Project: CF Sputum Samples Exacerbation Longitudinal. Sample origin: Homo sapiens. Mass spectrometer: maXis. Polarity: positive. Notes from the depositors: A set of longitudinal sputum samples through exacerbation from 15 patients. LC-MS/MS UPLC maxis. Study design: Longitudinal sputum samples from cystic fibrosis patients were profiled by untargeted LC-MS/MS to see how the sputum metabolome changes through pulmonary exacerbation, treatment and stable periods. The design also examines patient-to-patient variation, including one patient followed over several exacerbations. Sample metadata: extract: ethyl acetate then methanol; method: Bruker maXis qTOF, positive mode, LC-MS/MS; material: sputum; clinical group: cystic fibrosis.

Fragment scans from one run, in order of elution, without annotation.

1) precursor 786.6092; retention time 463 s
184.0749 ... 100, 185.0775 ... 21, 301.2918 ... 8, 595.2932 ... 8, 602.5432 ... 9, 603.5394 ... 12, 604.5487 ... 14, 605.5566 ... 38, 647.4870 ... 8, 649.5092 ... 6, 654.2399 ... 7, 679.2292 ... 6, 784.5940 ... 11, 786.6096 ... 10

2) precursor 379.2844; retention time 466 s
121.1006 ... 38, 162.9452 ... 39, 172.9540 ... 37, 200.9462 ... 41, 220.8898 ... 41, 222.0212 ... 46, 236.9734 ... 47, 270.1390 ... 45, 291.1974 ... 42, 294.9031 ... 100, 301.1744 ... 43, 312.9232 ... 40, 327.3723 ... 42, 360.3711 ... 49

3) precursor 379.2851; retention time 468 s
129.9878 ... 52, 133.1012 ... 47, 134.9398 ... 43, 136.9340 ... 53, 162.9478 ... 52, 188.9297 ... 51, 198.9706 ... 49, 258.0437 ... 44, 294.8981 ... 59, 295.1894 ... 47, 313.2008 ... 45, 319.1994 ... 69, 337.2031 ... 100, 348.8584 ... 45

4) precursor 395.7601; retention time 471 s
241.0131 ... 71, 261.0995 ... 59, 273.1600 ... 59, 288.0509 ... 68, 288.8925 ... 78, 299.1882 ... 95, 315.9542 ... 65, 337.2218 ... 73, 348.2067 ... 83, 371.2362 ... 100, 372.2361 ... 80, 385.3468 ... 61, 389.2534 ... 84, 391.2400 ... 79

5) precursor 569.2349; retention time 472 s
184.0786 ... 7, 296.1940 ... 7, 313.1939 ... 7, 325.8940 ... 6, 340.8827 ... 6, 358.2208 ... 6, 439.8179 ... 6, 442.8198 ... 6, 454.8870 ... 6, 463.8316 ... 6, 477.8141 ... 6, 504.9879 ... 7, 507.2938 ... 7, 569.2354 ... 100

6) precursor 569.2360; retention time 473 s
119.0854 ... 6, 137.1357 ... 8, 181.0906 ... 6, 226.9531 ... 15, 250.2454 ... 8, 288.7404 ... 8, 321.2044 ... 8, 365.1510 ... 6, 393.2908 ... 6, 416.8528 ... 7, 436.8138 ... 6, 461.8235 ... 9, 546.8365 ... 7, 569.2365 ... 100

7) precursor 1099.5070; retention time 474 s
548.0285 ... 2, 568.0793 ... 2, 569.2352 ... 100, 570.2388 ... 35, 571.2350 ... 11, 571.6378 ... 2, 571.7948 ... 3, 572.2407 ... 3, 849.6696 ... 3, 984.4786 ... 2

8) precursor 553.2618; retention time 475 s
146.9831 ... 1, 184.0810 ... 1, 262.9260 ... 1, 263.2166 ... 1, 269.1063 ... 1, 285.1096 ... 1, 308.0309 ... 1, 408.3755 ... 1, 419.1883 ... 5, 446.8073 ... 1, 447.2323 ... 1, 463.2831 ... 1, 488.2900 ... 2, 553.2610 ... 100

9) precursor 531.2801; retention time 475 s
117.0677 ... 46, 119.0864 ... 100, 120.0898 ... 57, 133.0989 ... 37, 191.1410 ... 42, 239.2429 ... 38, 260.8776 ... 42, 263.1274 ... 43, 308.1007 ... 41, 324.8924 ... 53, 330.8492 ... 36, 350.0861 ... 48, 430.7785 ... 37, 430.8529 ... 35

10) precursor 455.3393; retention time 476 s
181.0263 ... 15, 195.9697 ... 33, 228.9875 ... 23, 237.9303 ... 15, 294.2005 ... 18, 321.2191 ... 23, 331.1995 ... 16, 339.2221 ... 29, 345.0660 ... 15, 391.1191 ... 15, 416.3085 ... 15, 421.2119 ... 16, 453.2994 ... 15, 455.3367 ... 100

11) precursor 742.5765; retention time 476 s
146.9794 ... 3, 164.0073 ... 5, 184.0758 ... 100, 185.0761 ... 5, 339.2917 ... 4, 345.2250 ... 3, 413.2685 ... 4, 559.4836 ... 3, 599.5610 ... 3, 603.5333 ... 13, 604.5477 ... 8, 681.4819 ... 4, 683.5038 ... 5, 740.5370 ... 3

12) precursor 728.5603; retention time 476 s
107.0854 ... 19, 263.2488 ... 20, 265.2496 ... 19, 337.2744 ... 100, 338.2834 ... 51, 339.2917 ... 98, 392.2980 ... 49, 392.7897 ... 23, 490.3503 ... 21, 545.4699 ... 19, 563.5583 ... 25, 581.2612 ... 18, 589.5489 ... 26, 669.4386 ... 19

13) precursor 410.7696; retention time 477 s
184.0764 ... 50, 274.1477 ... 31, 313.2032 ... 100, 319.1912 ... 36, 321.2171 ... 75, 321.3185 ... 48, 337.2098 ... 50, 339.2206 ... 69, 340.2253 ... 46, 341.2335 ... 33, 343.1985 ... 75, 344.1943 ... 69, 355.2083 ... 30, 372.2781 ... 30

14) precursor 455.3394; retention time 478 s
136.9275 ... 21, 184.0675 ... 27, 189.1048 ... 21, 241.9793 ... 29, 286.2769 ... 20, 316.2267 ... 24, 321.2094 ... 30, 321.2365 ... 22, 343.2061 ... 39, 354.2766 ... 21, 387.1578 ... 21, 419.1395 ... 21, 447.9902 ... 20, 455.3391 ... 100

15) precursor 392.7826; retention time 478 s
181.0317 ... 40, 238.9813 ... 40, 270.1684 ... 42, 279.2226 ... 49, 279.2724 ... 41, 285.1903 ... 50, 295.1971 ... 90, 305.2011 ... 50, 313.2073 ... 48, 315.2401 ... 45, 321.2120 ... 82, 331.2112 ... 62, 339.2265 ... 100, 361.3730 ... 44

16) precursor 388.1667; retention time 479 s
135.0462 ... 52, 147.1161 ... 100, 148.1242 ... 56, 149.1360 ... 72, 267.1673 ... 62, 276.9260 ... 55, 286.0783 ... 52, 314.2408 ... 56, 318.9150 ... 60, 322.8902 ... 72, 333.0320 ... 52, 346.0057 ... 58, 358.7635 ... 53, 365.1434 ... 66

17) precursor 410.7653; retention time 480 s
147.1169 ... 76, 184.0689 ... 20, 190.1666 ... 19, 260.1554 ... 19, 280.0746 ... 20, 319.1920 ... 24, 321.2151 ... 36, 331.2100 ... 22, 337.2126 ... 23, 339.2218 ... 60, 343.1985 ... 100, 356.1296 ... 19, 357.2251 ... 26, 361.2075 ... 23

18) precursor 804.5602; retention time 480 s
184.0757 ... 100, 339.2935 ... 34, 483.1800 ... 30, 621.4790 ... 32, 625.5308 ... 41, 659.2919 ... 34, 665.4612 ... 32, 705.2522 ... 34, 714.4572 ... 31, 745.4883 ... 68, 746.4863 ... 45, 802.5835 ... 44, 802.6733 ... 35, 804.5599 ... 94

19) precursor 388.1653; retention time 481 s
104.1077 ... 50, 133.1058 ... 41, 147.1197 ... 100, 148.1218 ... 43, 189.1621 ... 46, 298.1255 ... 48, 306.8618 ... 43, 337.2145 ... 40, 356.1333 ... 79, 356.6556 ... 46, 356.7834 ... 62, 365.1467 ... 49, 368.6734 ... 45, 385.3078 ... 74

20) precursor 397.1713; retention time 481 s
147.1188 ... 100, 148.1266 ... 16, 161.1356 ... 26, 189.1656 ... 30, 194.9390 ... 21, 267.1608 ... 19, 295.2001 ... 21, 313.2115 ... 16, 329.1933 ... 17, 347.4176 ... 17, 356.9074 ... 16, 365.1574 ... 31, 372.2550 ... 19, 377.1669 ... 19

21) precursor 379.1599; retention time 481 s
91.0588 ... 13, 147.1167 ... 100, 148.1223 ... 25, 189.0419 ... 12, 189.1630 ... 12, 258.8852 ... 12, 271.0723 ... 14, 278.8868 ... 12, 286.9508 ... 13, 294.9057 ... 20, 311.1966 ... 12, 330.3823 ... 12, 331.2312 ... 15, 359.8612 ... 12

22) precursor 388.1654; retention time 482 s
147.1188 ... 65, 148.1145 ... 36, 149.0242 ... 34, 173.1346 ... 36, 279.2591 ... 38, 281.9863 ... 42, 303.1809 ... 50, 333.8315 ... 36, 339.0846 ... 42, 345.2126 ... 100, 356.2460 ... 37, 363.2233 ... 38, 365.1472 ... 34, 368.2952 ... 40

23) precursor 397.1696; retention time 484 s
140.9609 ... 51, 167.1768 ... 64, 194.9319 ... 69, 260.1516 ... 48, 276.9624 ... 47, 285.0559 ... 47, 295.2003 ... 56, 313.1991 ... 100, 328.2118 ... 47, 335.2147 ... 50, 349.2525 ... 53, 354.9062 ... 80, 395.2073 ... 55, 395.2627 ... 53

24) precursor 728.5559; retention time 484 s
107.0874 ... 20, 122.1058 ... 18, 137.1357 ... 23, 149.1318 ... 20, 184.0735 ... 36, 337.2773 ... 100, 338.2846 ... 25, 339.2972 ... 55, 392.2942 ... 26, 545.4682 ... 27, 588.5498 ... 23, 591.5867 ... 28, 659.3105 ... 19, 669.4500 ... 34

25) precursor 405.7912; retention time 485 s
137.0938 ... 43, 184.0722 ... 56, 240.1396 ... 41, 262.2520 ... 34, 321.2071 ... 100, 331.2203 ... 48, 337.2097 ... 42, 337.2620 ... 38, 338.2111 ... 49, 339.2237 ... 87, 340.2219 ... 72, 354.8950 ... 35, 357.2356 ... 44, 394.0529 ... 36

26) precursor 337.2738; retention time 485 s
140.9586 ... 37, 186.9217 ... 40, 224.9095 ... 36, 242.1577 ... 50, 256.8877 ... 38, 258.8852 ... 47, 258.9236 ... 35, 259.9206 ... 40, 276.8947 ... 100, 279.1527 ... 75, 279.9114 ... 47, 310.9263 ... 56, 312.9234 ... 46, 314.9336 ... 54

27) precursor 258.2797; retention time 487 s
112.9211 ... 41, 112.9931 ... 75, 121.0306 ... 38, 131.0041 ... 50, 146.0869 ... 29, 194.9039 ... 49, 198.9200 ... 100, 200.9350 ... 61, 217.9389 ... 27, 218.9390 ... 26, 234.9496 ... 51, 235.9452 ... 40, 254.9615 ... 38, 256.1355 ... 26

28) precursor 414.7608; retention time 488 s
125.0037 ... 33, 147.1159 ... 36, 181.0263 ... 43, 189.0200 ... 42, 282.1601 ... 38, 314.2020 ... 34, 323.2157 ... 57, 335.2256 ... 36, 337.2093 ... 100, 339.1103 ... 37, 355.2175 ... 33, 357.2389 ... 33, 392.2672 ... 35, 393.7961 ... 35

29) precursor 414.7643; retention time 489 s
181.0633 ... 35, 223.9678 ... 39, 290.0540 ... 32, 301.2004 ... 32, 319.2081 ... 34, 321.2061 ... 51, 331.2118 ... 43, 337.2120 ... 56, 339.2215 ... 100, 349.1223 ... 32, 355.2025 ... 32, 357.2357 ... 58, 371.2382 ... 32, 412.3142 ... 52

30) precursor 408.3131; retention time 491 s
94.0282 ... 61, 150.0902 ... 58, 164.0165 ... 60, 181.0290 ... 54, 191.0435 ... 62, 250.1787 ... 100, 264.2708 ... 55, 279.2227 ... 56, 313.2150 ... 60, 333.2513 ... 77, 343.1975 ... 79, 345.2841 ... 53, 355.2213 ... 65, 361.2023 ... 63

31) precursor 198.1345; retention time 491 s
109.1028 ... 40, 114.0937 ... 42, 122.9473 ... 24, 134.9386 ... 27, 137.1311 ... 40, 138.9518 ... 61, 140.9682 ... 34, 154.1477 ... 37, 156.9622 ... 36, 158.9698 ... 34, 171.0876 ... 28, 174.9759 ... 64, 176.9813 ... 100, 194.9958 ... 36

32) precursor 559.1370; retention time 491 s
193.0857 ... 11, 220.9401 ... 8, 273.0580 ... 8, 288.9248 ... 9, 301.2139 ... 100, 302.2159 ... 8, 331.2232 ... 9, 376.9698 ... 8, 433.8323 ... 9, 443.3812 ... 7, 483.1888 ... 8, 513.1274 ... 8, 518.3989 ... 8, 559.1300 ... 16

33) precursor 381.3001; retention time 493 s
176.1460 ... 55, 179.9781 ... 53, 192.9585 ... 45, 242.0648 ... 45, 278.8835 ... 47, 279.2026 ... 65, 281.1981 ... 54, 283.1740 ... 48, 295.1996 ... 100, 313.2115 ... 49, 331.2201 ... 80, 333.2499 ... 50, 335.2184 ... 53, 350.2314 ... 47

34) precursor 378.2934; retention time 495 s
112.0291 ... 100, 122.0376 ... 7, 131.0014 ... 13, 223.0507 ... 38, 227.1481 ... 7, 245.1611 ... 84, 247.1639 ... 8, 287.1497 ... 7, 295.1981 ... 8, 323.2280 ... 9, 324.2340 ... 13, 341.2341 ... 26, 341.3114 ... 13, 359.2517 ... 8

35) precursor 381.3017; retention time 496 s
112.0277 ... 100, 113.0333 ... 30, 114.0257 ... 27, 116.0235 ... 24, 121.0371 ... 30, 130.0423 ... 22, 131.0004 ... 70, 149.0104 ... 39, 250.8723 ... 23, 277.8740 ... 25, 313.2221 ... 25, 341.2375 ... 44, 342.2321 ... 24, 357.2421 ... 23

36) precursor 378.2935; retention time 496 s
103.0221 ... 11, 111.1139 ... 16, 112.0290 ... 100, 121.0315 ... 18, 131.0003 ... 12, 163.1612 ... 13, 223.0498 ... 50, 245.1616 ... 46, 323.2281 ... 12, 324.2340 ... 12, 339.2213 ... 12, 341.2380 ... 14, 341.3146 ... 16, 359.2461 ... 14

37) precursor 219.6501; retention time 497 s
98.9785 ... 37, 112.9909 ... 20, 131.0014 ... 100, 134.9409 ... 19, 138.0999 ... 16, 149.0133 ... 22, 152.0054 ... 16, 165.1092 ... 15, 167.0225 ... 19, 170.9627 ... 15, 174.1364 ... 28, 213.0774 ... 23, 216.9763 ... 14, 217.2461 ... 10

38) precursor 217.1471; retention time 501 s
95.0829 ... 7, 98.9779 ... 23, 104.9807 ... 15, 109.1111 ... 16, 112.9909 ... 35, 113.9959 ... 16, 119.0029 ... 13, 123.1217 ... 19, 131.0027 ... 100, 131.0519 ... 5, 149.0098 ... 19, 161.1086 ... 15, 189.1240 ... 14, 192.9585 ... 22

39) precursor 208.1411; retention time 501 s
100.9940 ... 30, 112.9890 ... 20, 131.0053 ... 100, 149.0121 ... 39, 176.9843 ... 8, 186.9457 ... 27

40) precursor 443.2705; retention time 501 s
96.0928 ... 7, 107.0092 ... 11, 111.1139 ... 8, 112.9887 ... 7, 151.0304 ... 8, 251.7525 ... 8, 263.1262 ... 10, 323.2300 ... 53, 324.2269 ... 14, 341.2392 ... 100, 342.2426 ... 20, 359.2508 ... 82, 360.2560 ... 16, 361.2531 ... 9

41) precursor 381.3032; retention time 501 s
112.0287 ... 100, 131.0028 ... 78, 132.0083 ... 56, 223.0515 ... 44, 254.0725 ... 28, 308.0833 ... 31, 323.2290 ... 54, 324.2370 ... 36, 341.2366 ... 65, 341.3238 ... 30, 342.2387 ... 45, 359.2535 ... 96, 360.2513 ... 54, 381.3009 ... 38

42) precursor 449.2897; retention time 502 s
118.0452 ... 32, 137.0192 ... 66, 195.0987 ... 33, 205.0834 ... 28, 213.9702 ... 41, 315.1588 ... 29, 319.1745 ... 29, 329.2455 ... 100, 330.2491 ... 27, 345.2287 ... 38, 381.3003 ... 93, 382.3031 ... 44, 384.3109 ... 32, 447.2750 ... 31

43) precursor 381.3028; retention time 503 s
103.0201 ... 40, 112.0276 ... 60, 131.0016 ... 57, 149.0141 ... 42, 223.0563 ... 65, 225.0489 ... 55, 323.2236 ... 36, 341.2377 ... 100, 342.2425 ... 47, 345.2324 ... 29, 359.2507 ... 50, 360.2586 ... 67, 361.2496 ... 76, 363.2534 ... 30

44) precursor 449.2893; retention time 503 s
90.9810 ... 34, 123.0798 ... 30, 158.9635 ... 29, 254.1264 ... 36, 324.2470 ... 29, 329.2605 ... 38, 330.2413 ... 29, 336.8747 ... 32, 359.2406 ... 31, 363.2521 ... 28, 369.7710 ... 33, 381.3002 ... 100, 387.3246 ... 35, 447.3061 ... 50

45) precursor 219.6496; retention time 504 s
98.9738 ... 51, 102.9737 ... 34, 112.9922 ... 95, 115.0246 ... 27, 115.9421 ... 21, 116.9902 ... 22, 131.0028 ... 100, 133.0829 ... 34, 134.9953 ... 26, 144.0470 ... 25, 149.0142 ... 94, 167.0268 ... 40, 168.0323 ... 33, 217.1024 ... 23

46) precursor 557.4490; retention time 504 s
129.9887 ... 7, 245.1608 ... 10, 331.2112 ... 6, 370.8433 ... 7, 378.0416 ... 6, 378.2918 ... 100, 378.7473 ... 6, 378.7943 ... 50, 379.2969 ... 22, 380.2964 ... 6, 382.3141 ... 7, 383.3452 ... 5, 443.2710 ... 6, 555.2128 ... 5

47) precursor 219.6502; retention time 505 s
95.0888 ... 26, 98.9781 ... 27, 99.0553 ... 14, 100.9896 ... 22, 109.1028 ... 17, 112.9909 ... 16, 131.0011 ... 100, 132.0060 ... 18, 133.0347 ... 24, 134.9444 ... 17, 149.0091 ... 22, 158.9786 ... 19, 167.0199 ... 17, 170.9705 ... 18

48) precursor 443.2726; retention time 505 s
95.0829 ... 13, 110.1050 ... 14, 181.0772 ... 16, 195.0153 ... 25, 202.0592 ... 14, 240.1303 ... 15, 310.2844 ... 15, 323.2273 ... 47, 324.2358 ... 31, 341.2384 ... 100, 342.2469 ... 35, 359.2484 ... 77, 360.2553 ... 20, 361.2519 ... 14

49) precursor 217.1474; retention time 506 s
97.9886 ... 58, 101.9503 ... 50, 121.1094 ... 100, 122.0882 ... 64, 131.0009 ... 81, 174.9673 ... 50, 202.1470 ... 99

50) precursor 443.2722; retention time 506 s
177.0002 ... 21, 220.9420 ... 28, 299.8978 ... 21, 324.2398 ... 22, 331.2330 ... 23, 341.1951 ... 26, 341.2424 ... 55, 341.2826 ... 21, 343.2569 ... 36, 359.2517 ... 100, 360.2691 ... 26, 361.1649 ... 24, 361.2368 ... 22, 381.1429 ... 24

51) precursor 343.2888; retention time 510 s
124.9993 ... 32, 127.0054 ... 35, 149.1287 ... 34, 184.0748 ... 100, 185.0761 ... 23, 209.9427 ... 30, 221.9293 ... 39, 256.2597 ... 27, 264.2694 ... 84, 265.2766 ... 97, 278.9067 ... 28, 285.0659 ... 29, 313.2186 ... 23, 340.6806 ... 38

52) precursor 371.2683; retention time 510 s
162.9427 ... 45, 178.0078 ... 39, 255.2381 ... 32, 256.8973 ... 33, 257.1526 ... 38, 258.0455 ... 40, 303.1809 ... 49, 361.8044 ... 32, 362.2574 ... 100, 362.7719 ... 90, 363.2813 ... 32, 369.4148 ... 58, 369.4392 ... 76, 371.2724 ... 69

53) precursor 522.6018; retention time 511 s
184.0837 ... 17, 262.9325 ... 17, 300.8981 ... 15, 302.8817 ... 17, 305.2533 ... 15, 318.8439 ... 15, 363.8971 ... 17, 371.2612 ... 17, 371.7714 ... 15, 380.2614 ... 16, 408.2025 ... 16, 440.8452 ... 17, 451.3157 ... 17, 522.6026 ... 100

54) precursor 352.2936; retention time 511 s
95.0868 ... 3, 110.1008 ... 4, 113.0819 ... 3, 125.0022 ... 6, 129.0727 ... 3, 184.0755 ... 100, 185.0741 ... 11, 186.0824 ... 4, 200.9264 ... 3, 222.2271 ... 6, 256.2629 ... 7, 264.1764 ... 4, 264.2712 ... 75, 265.2740 ... 9

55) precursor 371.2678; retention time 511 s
162.9444 ... 28, 180.9576 ... 31, 216.9782 ... 48, 222.0220 ... 26, 240.0285 ... 46, 246.1912 ... 31, 248.1467 ... 49, 259.0473 ... 37, 264.2710 ... 71, 362.2599 ... 100, 362.4293 ... 33, 362.7696 ... 70, 363.2519 ... 33, 371.2695 ... 54

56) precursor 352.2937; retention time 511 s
95.0848 ... 3, 97.0982 ... 3, 125.0004 ... 10, 135.1225 ... 3, 184.0753 ... 100, 185.0767 ... 8, 247.2415 ... 3, 256.2707 ... 7, 264.2701 ... 64, 265.2754 ... 18, 266.2752 ... 6, 314.2056 ... 4, 349.2265 ... 3, 350.1835 ... 4

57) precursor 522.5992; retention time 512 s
123.1151 ... 8, 173.0246 ... 9, 252.8273 ... 9, 264.2748 ... 11, 275.0183 ... 8, 331.2294 ... 9, 339.2899 ... 10, 339.8950 ... 9, 362.2588 ... 11, 467.3228 ... 11, 487.2307 ... 10, 489.2976 ... 9, 489.8172 ... 11, 522.6005 ... 100

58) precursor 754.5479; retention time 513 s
104.1077 ... 26, 146.9817 ... 57, 164.0108 ... 52, 184.0752 ... 100, 361.2757 ... 43, 389.3091 ... 70, 549.4904 ... 31, 571.4767 ... 29, 613.5535 ... 27, 666.5144 ... 27, 695.4637 ... 50, 726.5753 ... 29, 752.5739 ... 30, 754.5480 ... 63

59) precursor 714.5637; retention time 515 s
184.0756 ... 100, 337.2759 ... 29, 339.2949 ... 32, 360.9078 ... 20, 378.2776 ... 17, 381.2935 ... 14, 476.9314 ... 16, 577.5229 ... 18, 603.2980 ... 13, 627.5084 ... 15, 666.4850 ... 27, 667.4886 ... 13, 703.5819 ... 33, 704.5886 ... 29

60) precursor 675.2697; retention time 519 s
202.9514 ... 36, 204.0871 ... 46, 226.9471 ... 30, 267.9225 ... 34, 305.2185 ... 32, 317.2149 ... 38, 336.9076 ... 33, 406.8205 ... 30, 435.4339 ... 33, 474.4746 ... 31, 545.8038 ... 37, 613.4198 ... 34, 642.4200 ... 39, 675.2681 ... 100
